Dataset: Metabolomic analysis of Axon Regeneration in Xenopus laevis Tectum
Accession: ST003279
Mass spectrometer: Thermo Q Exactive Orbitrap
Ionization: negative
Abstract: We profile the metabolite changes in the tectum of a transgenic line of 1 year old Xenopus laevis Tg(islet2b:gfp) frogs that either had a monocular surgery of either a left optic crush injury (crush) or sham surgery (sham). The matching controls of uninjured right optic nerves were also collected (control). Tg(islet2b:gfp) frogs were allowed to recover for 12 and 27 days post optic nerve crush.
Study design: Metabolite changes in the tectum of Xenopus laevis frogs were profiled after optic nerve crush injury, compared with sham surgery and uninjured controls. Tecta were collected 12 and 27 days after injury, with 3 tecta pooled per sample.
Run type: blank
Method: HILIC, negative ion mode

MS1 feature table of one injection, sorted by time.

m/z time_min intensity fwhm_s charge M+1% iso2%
100.904 1.77 4.1e3 36 - - -
98.948 1.77 1.6e3 18 - - -
125.899 1.80 1.7e4 26 - - -
246.805 1.80 1.7e4 28 - - -
309.959 1.80 1.6e4 28 1 9 12
125.898 1.80 1.1e4 28 - - -
112.982 1.80 1.1e4 10 - - -
229.791 1.80 8.7e3 24 - - -
267.748 1.80 8.2e3 15 - - -
134.868 1.80 6.3e3 30 - - -
192.929 1.80 5.9e3 24 - - -
316.727 1.80 5.5e3 10 - - -
248.803 1.80 5.5e3 26 - - -
132.871 1.80 5.2e3 32 - - -
255.771 1.80 4.5e3 26 - - -
265.750 1.80 4.3e3 24 - - -
308.965 1.80 4.1e3 30 - - -
160.867 1.80 3.4e3 35 - - -
100.903 1.80 3.3e3 26 - - -
269.746 1.80 3.3e3 28 - - -
236.759 1.80 3.2e3 22 - - -
221.795 1.80 3.0e3 13 - - -
306.773 1.80 2.9e3 17 - - -
134.906 1.80 2.8e3 34 - - -
135.004 1.80 2.4e3 18 - - -
132.907 1.80 2.3e3 34 - - -
325.834 1.80 2.2e3 20 - - -
318.799 1.80 2.1e3 36 - - -
124.954 1.80 2.1e3 34 - - -
105.018 1.80 2.1e3 20 - - -
237.795 1.80 1.9e3 23 - - -
134.848 1.80 1.9e3 34 - - -
132.851 1.80 1.8e3 38 - - -
273.828 1.80 1.6e3 20 - - -
315.805 1.80 1.4e3 18 - - -
148.952 1.84 9.7e3 15 - - -
232.764 1.87 1.8e4 15 - - -
312.732 1.87 1.8e4 13 1 12 85
230.766 1.87 1.7e4 15 - - -
234.762 1.87 1.5e4 15 - - -
